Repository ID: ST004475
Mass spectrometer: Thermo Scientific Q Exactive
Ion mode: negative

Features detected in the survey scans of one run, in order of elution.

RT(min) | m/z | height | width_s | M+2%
4.41 | 235.119 | 3.4e4 | 21 | -
4.42 | 125.007 | 3.3e5 | 12 | -
4.42 | 114.056 | 3.1e5 | 19 | -
4.42 | 135.971 | 2.3e5 | 34 | -
4.42 | 148.906 | 2.1e5 | 9 | -
4.42 | 121.972 | 1.8e5 | 19 | -
4.42 | 241.108 | 1.0e5 | 12 | -
4.42 | 95.025 | 9.2e4 | 129 | -
4.42 | 275.150 | 9.0e4 | 11 | -
4.42 | 150.921 | 8.7e4 | 9 | -
4.42 | 111.045 | 7.9e4 | 17 | -
4.42 | 347.171 | 7.8e4 | 9 | -
4.42 | 163.024 | 7.4e4 | 11 | -
4.42 | 83.049 | 6.1e4 | 25 | -
4.42 | 139.015 | 6.0e4 | 20 | -
4.42 | 180.033 | 5.6e4 | 12 | -
4.42 | 261.134 | 5.4e4 | 14 | -
4.42 | 133.992 | 5.2e4 | 11 | -
4.42 | 357.192 | 5.2e4 | 9 | -
4.42 | 257.103 | 4.3e4 | 16 | -
4.42 | 165.067 | 4.1e4 | 12 | -
4.42 | 352.213 | 4.1e4 | 11 | -
4.42 | 173.009 | 4.0e4 | 13 | -
4.42 | 303.181 | 3.8e4 | 11 | -
4.42 | 301.129 | 3.7e4 | 9 | -
4.42 | 359.171 | 3.5e4 | 12 | -
4.42 | 80.965 | 3.2e4 | 21 | -
4.43 | 138.020 | 2.7e5 | 181 | -
4.43 | 126.012 | 2.5e5 | 13 | -
4.43 | 97.066 | 2.0e5 | 15 | -
4.43 | 265.075 | 1.7e5 | 11 | -
4.43 | 215.051 | 1.3e5 | 12 | -
4.43 | 333.156 | 9.3e4 | 12 | -
4.43 | 303.145 | 7.4e4 | 10 | -
4.43 | 141.056 | 6.8e4 | 183 | -
4.43 | 315.145 | 6.3e4 | 11 | -
4.43 | 421.244 | 4.7e4 | 11 | -
4.43 | 319.140 | 4.5e4 | 12 | -
4.43 | 152.919 | 4.1e4 | 7 | -
4.43 | 433.244 | 4.0e4 | 9 | -
4.43 | 83.050 | 3.9e4 | 6 | -
4.43 | 153.982 | 3.9e4 | 19 | -
4.43 | 199.009 | 3.8e4 | 17 | -
4.43 | 193.025 | 3.8e4 | 42 | -
4.43 | 153.056 | 3.7e4 | 24 | -
4.43 | 224.166 | 3.7e4 | 12 | -
4.43 | 151.076 | 3.5e4 | 19 | -
4.43 | 183.037 | 3.4e4 | 10 | -
4.44 | 138.988 | 3.2e5 | 27 | -
4.44 | 113.061 | 2.9e5 | 11 | -
4.44 | 143.991 | 2.0e5 | 13 | -
4.44 | 190.036 | 1.9e5 | 10 | -
4.44 | 102.020 | 1.5e5 | 12 | -
4.44 | 317.160 | 1.2e5 | 11 | -
4.44 | 203.092 | 1.1e5 | 20 | -
4.44 | 291.145 | 1.1e5 | 16 | -
4.44 | 180.030 | 9.2e4 | 46 | -
4.44 | 335.171 | 9.1e4 | 15 | -
4.44 | 137.991 | 8.3e4 | 19 | -
4.44 | 81.953 | 8.0e4 | 10 | -
4.44 | 164.042 | 7.7e4 | 61 | -
4.44 | 161.885 | 7.3e4 | 13 | -
4.44 | 375.202 | 6.6e4 | 11 | -
4.44 | 299.150 | 6.2e4 | 11 | -
4.44 | 167.071 | 6.1e4 | 35 | -
4.44 | 127.007 | 5.4e4 | 8 | -
4.44 | 419.229 | 5.3e4 | 10 | -
4.44 | 229.108 | 5.2e4 | 18 | -
4.44 | 236.096 | 4.8e4 | 10 | -
4.44 | 329.161 | 4.6e4 | 17 | -
4.44 | 196.011 | 4.6e4 | 9 | -
4.44 | 387.203 | 4.1e4 | 12 | -
4.44 | 283.155 | 4.0e4 | 10 | -
4.44 | 225.113 | 3.9e4 | 16 | -
4.44 | 331.140 | 3.6e4 | 11 | -
4.44 | 437.239 | 3.5e4 | 8 | -
4.44 | 140.035 | 3.4e4 | 11 | -
4.44 | 368.156 | 3.3e4 | 15 | -
4.44 | 162.020 | 3.2e4 | 8 | -
4.44 | 321.192 | 3.2e4 | 6 | -
4.45 | 198.075 | 2.6e5 | 29 | -
4.45 | 185.082 | 2.2e5 | 155 | -
4.45 | 124.984 | 2.1e5 | 15 | -
4.45 | 277.129 | 1.9e5 | 26 | -
4.45 | 177.077 | 1.8e5 | 29 | -
4.45 | 127.040 | 1.5e5 | 65 | -
4.45 | 231.087 | 1.5e5 | 44 | -
4.45 | 109.041 | 1.3e5 | 181 | -
4.45 | 217.108 | 1.2e5 | 12 | -
4.45 | 187.003 | 1.0e5 | 9 | -
4.45 | 273.134 | 1.0e5 | 19 | -
4.45 | 363.203 | 9.4e4 | 10 | -
4.45 | 198.954 | 7.7e4 | 15 | -
4.45 | 137.061 | 7.2e4 | 12 | -
4.45 | 301.166 | 6.4e4 | 16 | -
4.45 | 122.061 | 6.2e4 | 14 | -
4.45 | 379.197 | 6.0e4 | 12 | -
4.45 | 391.197 | 5.2e4 | 16 | -
4.45 | 257.139 | 5.0e4 | 27 | -
4.45 | 281.098 | 4.9e4 | 10 | -
4.45 | 307.140 | 4.8e4 | 17 | -
4.45 | 345.192 | 4.8e4 | 9 | -
4.45 | 245.139 | 4.5e4 | 14 | -
4.45 | 110.036 | 4.4e4 | 29 | -
4.45 | 287.150 | 4.3e4 | 12 | -
4.45 | 212.060 | 4.2e4 | 12 | -
4.45 | 109.030 | 4.1e4 | 22 | -
4.45 | 125.014 | 4.0e4 | 11 | -
4.45 | 239.087 | 3.5e4 | 30 | -
4.45 | 118.030 | 3.3e4 | 126 | -
4.46 | 123.963 | 3.4e5 | 3 | -
4.46 | 116.112 | 3.0e5 | 6 | -
4.46 | 161.082 | 1.1e5 | 25 | -
4.46 | 195.077 | 5.0e4 | 21 | -
4.46 | 321.155 | 4.7e4 | 12 | -
4.46 | 153.092 | 4.7e4 | 16 | -
4.46 | 127.015 | 3.9e4 | 40 | -
4.46 | 163.882 | 3.8e4 | 11 | -
4.46 | 141.030 | 3.6e4 | 12 | -
4.46 | 246.003 | 3.4e4 | 14 | -
4.46 | 187.107 | 3.3e4 | 42 | -
4.46 | 177.040 | 3.2e4 | 13 | -
4.47 | 165.038 | 1.7e5 | 64 | -
4.47 | 140.987 | 4.4e4 | 29 | -
4.47 | 118.005 | 3.6e4 | 88 | -
4.47 | 269.139 | 3.4e4 | 20 | -
4.47 | 200.093 | 3.2e4 | 6 | -
4.48 | 83.050 | 4.0e4 | 6 | -
4.48 | 120.976 | 3.3e4 | 14 | -
4.49 | 148.906 | 2.0e5 | 5 | -
4.49 | 98.949 | 4.7e4 | 36 | -
4.50 | 85.004 | 5.5e4 | 28 | -
4.51 | 140.963 | 2.9e5 | 8 | -
4.51 | 106.041 | 1.6e5 | 3 | -
4.51 | 120.987 | 4.2e4 | 79 | -
4.51 | 215.838 | 3.4e4 | 13 | -
4.51 | 204.970 | 3.4e4 | 5 | -
4.53 | 179.919 | 5.7e4 | 42 | -
4.53 | 158.910 | 3.3e4 | 9 | -
4.54 | 123.964 | 2.1e5 | 10 | -
4.54 | 116.032 | 1.6e5 | 16 | -
4.54 | 514.673 | 3.2e4 | 12 | -
4.57 | 105.961 | 5.7e4 | 115 | -
4.57 | 311.975 | 4.6e4 | 40 | -
4.57 | 353.007 | 3.5e4 | 18 | -
4.58 | 141.070 | 3.0e5 | 11 | -
4.58 | 148.906 | 1.6e5 | 2 | -
4.59 | 203.930 | 4.5e4 | 42 | -
4.60 | 182.921 | 2.4e5 | 10 | -
4.62 | 114.936 | 1.9e5 | 2 | -
4.64 | 123.946 | 3.7e4 | 27 | -
4.65 | 288.014 | 7.3e4 | 48 | -
4.66 | 525.665 | 5.3e4 | 12 | -
4.67 | 114.936 | 1.9e5 | 2 | -
4.67 | 302.155 | 6.1e4 | 17 | -
4.67 | 74.024 | 5.4e4 | 21 | -
4.72 | 140.964 | 3.0e5 | 4 | -
4.73 | 310.091 | 2.9e5 | 12 | -
4.73 | 246.056 | 6.6e4 | 29 | -
4.75 | 513.665 | 4.5e4 | 17 | -
4.75 | 299.069 | 3.6e4 | 33 | -
4.76 | 501.665 | 3.8e4 | 18 | -
4.77 | 182.921 | 2.5e5 | 29 | -
4.77 | 248.196 | 5.0e4 | 17 | -
4.78 | 83.001 | 3.8e4 | 18 | -
4.78 | 120.987 | 3.5e4 | 10 | -
4.79 | 158.910 | 3.3e4 | 10 | -
4.81 | 423.175 | 3.8e4 | 14 | -
4.82 | 114.936 | 1.9e5 | 9 | -
4.82 | 184.919 | 9.3e4 | 66 | -
4.82 | 146.046 | 7.1e4 | 32 | -
4.85 | 178.815 | 3.3e4 | 21 | -
4.86 | 141.071 | 2.8e5 | 16 | -
4.86 | 184.996 | 5.2e4 | 7 | -
4.86 | 247.948 | 4.0e4 | 10 | -
4.86 | 103.025 | 3.8e4 | 31 | -
4.89 | 185.157 | 6.8e4 | 10 | -
4.90 | 261.067 | 5.9e4 | 29 | -
4.91 | 140.963 | 3.0e5 | 11 | -
4.92 | 245.845 | 3.7e4 | 43 | -
4.94 | 114.936 | 1.9e5 | 8 | -
4.95 | 141.071 | 2.8e5 | 4 | -
4.95 | 185.157 | 6.9e4 | 5 | -
4.95 | 248.197 | 4.8e4 | 6 | -
4.95 | 83.049 | 4.2e4 | 6 | -
4.99 | 141.070 | 2.1e5 | 5 | -
5.01 | 91.031 | 3.7e4 | 17 | -
5.02 | 204.970 | 5.5e4 | 11 | -
5.03 | 140.963 | 2.9e5 | 7 | -
5.05 | 114.936 | 1.9e5 | 6 | -
5.06 | 213.015 | 6.2e4 | 40 | -
5.06 | 91.031 | 3.8e4 | 4 | -
5.07 | 148.906 | 1.5e5 | 6 | -
5.07 | 212.068 | 4.0e4 | 39 | -
5.08 | 293.176 | 1.4e5 | 26 | -
5.09 | 182.066 | 5.0e4 | 34 | -
5.10 | 148.906 | 1.6e5 | 2 | -
5.11 | 114.936 | 2.4e5 | 4 | -
5.11 | 173.956 | 1.3e5 | 65 | -
5.11 | 159.869 | 9.2e4 | 62 | -
5.11 | 337.044 | 4.9e4 | 12 | -
5.11 | 171.958 | 2.7e5 | 65 | -
5.11 | 160.935 | 2.1e5 | 57 | -
5.11 | 157.872 | 2.1e5 | 65 | -
5.11 | 185.157 | 9.5e4 | 14 | -
5.11 | 213.150 | 7.3e4 | 172 | -
5.11 | 92.063 | 3.7e4 | 18 | -
5.11 | 180.034 | 3.4e4 | 11 | -
5.12 | 211.073 | 2.4e5 | 34 | -
5.12 | 289.050 | 1.8e5 | 36 | -
5.12 | 182.921 | 1.7e5 | 8 | -
5.12 | 91.031 | 5.1e4 | 5 | -
5.12 | 152.047 | 4.4e4 | 35 | -
5.12 | 349.187 | 4.3e4 | 24 | -
5.13 | 187.072 | 1.0e5 | 9 | -
5.13 | 148.052 | 4.9e4 | 20 | -
5.13 | 247.102 | 4.5e4 | 23 | -
5.13 | 409.103 | 4.3e4 | 31 | -
5.13 | 92.006 | 3.9e4 | 36 | -
5.13 | 73.020 | 3.8e4 | 33 | -
5.13 | 416.142 | 3.5e4 | 26 | -
5.14 | 154.062 | 2.4e5 | 34 | -
5.14 | 143.023 | 1.6e5 | 34 | -
5.14 | 377.130 | 7.0e4 | 15 | -
5.14 | 210.076 | 6.7e4 | 30 | -
5.14 | 108.030 | 6.6e4 | 20 | -
5.14 | 377.146 | 6.4e4 | 9 | -
5.14 | 123.859 | 4.8e4 | 10 | -
5.14 | 247.948 | 3.9e4 | 9 | -
5.14 | 352.046 | 3.8e4 | 36 | -
5.14 | 260.122 | 3.5e4 | 33 | -
5.14 | 80.917 | 3.2e4 | 59 | -
5.14 | 177.040 | 3.2e4 | 40 | -
5.15 | 184.073 | 3.8e5 | 31 | -
5.15 | 89.043 | 2.3e5 | 30 | -
5.15 | 242.176 | 1.8e5 | 9 | -
5.15 | 138.860 | 1.7e5 | 26 | -
5.15 | 105.019 | 1.6e5 | 14 | -
5.15 | 381.150 | 6.8e4 | 10 | -
5.15 | 248.197 | 6.0e4 | 18 | -
5.15 | 285.001 | 5.3e4 | 14 | -
5.15 | 192.958 | 4.6e4 | 9 | -
5.15 | 227.129 | 3.4e4 | 28 | -
5.16 | 215.092 | 2.2e5 | 33 | -
5.16 | 187.080 | 1.2e5 | 31 | -
5.16 | 157.871 | 1.2e5 | 66 | -
5.16 | 100.031 | 1.1e5 | 29 | -
5.16 | 373.125 | 8.5e4 | 9 | -
5.16 | 223.798 | 7.5e4 | 25 | -
5.16 | 159.939 | 7.4e4 | 59 | -
5.16 | 87.027 | 4.6e4 | 30 | -
5.16 | 239.077 | 3.8e4 | 27 | -
5.17 | 136.052 | 3.6e5 | 34 | -
5.17 | 371.160 | 3.0e5 | 27 | -
5.17 | 378.142 | 2.1e5 | 10 | -
5.17 | 565.229 | 1.4e5 | 9 | -
5.17 | 212.835 | 6.7e4 | 25 | -
5.17 | 475.133 | 6.3e4 | 27 | -
5.17 | 166.062 | 5.5e4 | 35 | -
5.17 | 225.796 | 4.8e4 | 24 | -
5.17 | 274.068 | 4.4e4 | 37 | -
5.17 | 331.097 | 4.0e4 | 18 | -
5.17 | 153.067 | 3.6e4 | 4 | -
5.18 | 114.936 | 3.4e5 | 11 | -
5.18 | 103.004 | 3.3e5 | 26 | -
5.18 | 220.049 | 1.9e5 | 9 | -
5.18 | 116.935 | 1.5e5 | 33 | -
5.18 | 327.100 | 1.4e5 | 33 | -
5.18 | 184.995 | 9.6e4 | 20 | -
5.18 | 267.079 | 9.0e4 | 30 | -
5.18 | 222.046 | 7.1e4 | 8 | -
5.18 | 215.033 | 6.0e4 | 10 | -
5.18 | 117.038 | 5.7e4 | 31 | -
5.18 | 219.037 | 5.5e4 | 9 | -
5.18 | 243.082 | 4.8e4 | 32 | -
5.18 | 197.808 | 4.1e4 | 10 | -
5.18 | 195.811 | 3.9e4 | 6 | -
5.18 | 205.051 | 3.7e4 | 29 | -
5.18 | 203.056 | 3.6e4 | 74 | -
5.18 | 351.166 | 3.5e4 | 14 | -
5.18 | 160.061 | 3.5e4 | 22 | -
5.19 | 247.068 | 2.6e5 | 38 | -
5.19 | 179.056 | 1.3e5 | 31 | -
5.19 | 250.076 | 1.1e5 | 37 | -
5.19 | 244.094 | 1.1e5 | 33 | -
5.19 | 195.077 | 1.1e5 | 6 | -
5.19 | 131.045 | 9.5e4 | 32 | -
5.19 | 187.061 | 9.1e4 | 33 | -
5.19 | 75.000 | 8.4e4 | 34 | -
5.19 | 288.054 | 4.7e4 | 30 | -
5.19 | 91.031 | 4.7e4 | 9 | -
5.19 | 104.035 | 4.3e4 | 24 | -
5.19 | 225.027 | 4.2e4 | 34 | -
5.19 | 376.135 | 3.8e4 | 13 | -
5.19 | 235.119 | 3.7e4 | 27 | -
5.19 | 134.036 | 3.5e4 | 49 | -
5.19 | 144.030 | 3.5e4 | 27 | -
5.19 | 76.039 | 3.4e4 | 11 | -
5.20 | 90.019 | 3.0e5 | 37 | -
5.20 | 118.970 | 1.2e5 | 11 | -
5.20 | 242.052 | 8.3e4 | 37 | -
5.20 | 267.999 | 6.6e4 | 14 | -
5.20 | 197.082 | 3.3e4 | 62 | -
5.21 | 116.035 | 1.1e5 | 26 | -
5.21 | 221.800 | 8.9e4 | 24 | -
5.21 | 77.015 | 5.1e4 | 27 | -
5.21 | 134.916 | 4.6e4 | 23 | -
5.21 | 132.917 | 4.6e4 | 24 | -
5.21 | 122.045 | 3.7e4 | 26 | -
5.22 | 214.833 | 5.6e4 | 24 | -
5.22 | 183.069 | 4.4e4 | 18 | -
5.23 | 141.071 | 3.7e5 | 16 | -
5.23 | 163.908 | 4.8e4 | 21 | -
5.23 | 248.973 | 3.5e4 | 25 | -
5.24 | 83.049 | 7.1e4 | 13 | -
5.24 | 158.082 | 5.1e4 | 25 | -
5.24 | 186.077 | 3.6e4 | 54 | -
5.25 | 183.060 | 8.3e4 | 33 | -
5.25 | 216.099 | 4.0e4 | 9 | -
5.25 | 189.060 | 3.8e4 | 24 | -
5.25 | 273.053 | 3.5e4 | 20 | -
5.26 | 182.921 | 1.8e5 | 2 | -
5.26 | 123.858 | 7.6e4 | 24 | -
5.26 | 83.001 | 6.9e4 | 18 | -
5.26 | 125.854 | 5.7e4 | 24 | -
5.26 | 102.056 | 5.6e4 | 31 | -
5.26 | 123.947 | 5.5e4 | 6 | -
5.26 | 83.050 | 5.1e4 | 8 | -
5.26 | 134.815 | 4.6e4 | 25 | -
5.26 | 132.819 | 4.3e4 | 52 | -
5.26 | 125.946 | 3.9e4 | 6 | -
5.26 | 84.022 | 3.8e4 | 23 | -
5.26 | 124.040 | 3.4e4 | 13 | -
5.27 | 175.061 | 1.1e5 | 30 | -
5.27 | 83.001 | 7.3e4 | 25 | -
5.28 | 179.038 | 1.5e5 | 7 | -
5.28 | 127.997 | 7.8e4 | 40 | -
5.28 | 279.233 | 3.3e4 | 62 | -
5.28 | 144.992 | 3.3e4 | 56 | -
5.29 | 185.082 | 2.0e5 | 26 | -
5.29 | 125.945 | 5.5e4 | 25 | -
5.29 | 125.018 | 4.0e4 | 15 | -
5.31 | 171.103 | 2.8e5 | 186 | -
5.31 | 127.001 | 2.0e5 | 98 | -
5.32 | 114.936 | 3.2e5 | 14 | -
5.33 | 92.975 | 1.7e5 | 102 | -
5.33 | 123.858 | 6.1e4 | 5 | -
5.33 | 145.087 | 6.0e4 | 39 | -
5.33 | 125.855 | 4.3e4 | 4 | -
5.37 | 234.976 | 2.5e5 | 29 | -
5.37 | 148.906 | 1.5e5 | 8 | -
5.37 | 299.006 | 1.5e5 | 25 | -
5.37 | 224.803 | 1.4e5 | 31 | -
5.37 | 305.023 | 1.2e5 | 31 | -
5.37 | 387.026 | 5.5e4 | 24 | -
5.38 | 172.958 | 1.3e5 | 99 | -
5.38 | 217.108 | 8.7e4 | 23 | -
5.39 | 94.972 | 7.2e4 | 32 | -
5.39 | 345.016 | 5.7e4 | 24 | -
5.40 | 141.070 | 3.6e5 | 5 | -
5.40 | 328.984 | 6.3e4 | 21 | -
5.40 | 101.981 | 3.9e4 | 11 | -
5.41 | 218.006 | 1.6e5 | 42 | -
5.41 | 148.906 | 1.5e5 | 2 | -
5.41 | 236.971 | 9.4e4 | 30 | -
5.41 | 154.947 | 6.1e4 | 96 | -
5.41 | 224.023 | 4.2e4 | 26 | -
5.42 | 72.993 | 6.2e4 | 25 | -
5.42 | 270.942 | 4.6e4 | 13 | -
5.42 | 83.050 | 3.2e4 | 8 | -
5.43 | 246.981 | 1.7e5 | 15 | -
5.43 | 204.970 | 9.2e4 | 17 | -
5.43 | 263.012 | 7.4e4 | 20 | -
5.43 | 368.977 | 3.5e4 | 14 | -
5.44 | 174.992 | 2.1e5 | 26 | -
5.44 | 96.970 | 1.0e5 | 25 | -
5.44 | 220.996 | 6.0e4 | 28 | -
5.44 | 256.995 | 4.5e4 | 18 | -
5.45 | 137.905 | 4.8e4 | 23 | -
5.45 | 178.815 | 3.7e4 | 17 | -
5.46 | 143.915 | 2.6e5 | 11 | -
5.46 | 381.009 | 3.9e4 | 19 | -
5.47 | 99.926 | 2.9e5 | 11 | -
5.47 | 181.009 | 8.8e4 | 15 | -
5.47 | 286.974 | 6.6e4 | 13 | -
5.47 | 198.954 | 4.2e4 | 9 | -
5.47 | 247.843 | 3.6e4 | 20 | -
5.48 | 143.991 | 2.1e5 | 15 | -
5.48 | 203.023 | 1.3e5 | 40 | -
5.48 | 314.946 | 1.2e5 | 28 | -
5.48 | 226.801 | 5.9e4 | 26 | -
5.49 | 147.030 | 2.1e5 | 26 | -
5.49 | 202.026 | 1.3e5 | 30 | -
5.49 | 144.067 | 8.2e4 | 27 | -
5.49 | 283.028 | 5.8e4 | 22 | -
5.49 | 164.984 | 3.2e4 | 20 | -
5.50 | 135.030 | 2.6e5 | 11 | -
5.50 | 182.921 | 2.3e5 | 14 | -
5.50 | 165.040 | 8.8e4 | 16 | -
5.50 | 262.955 | 7.7e4 | 4 | -
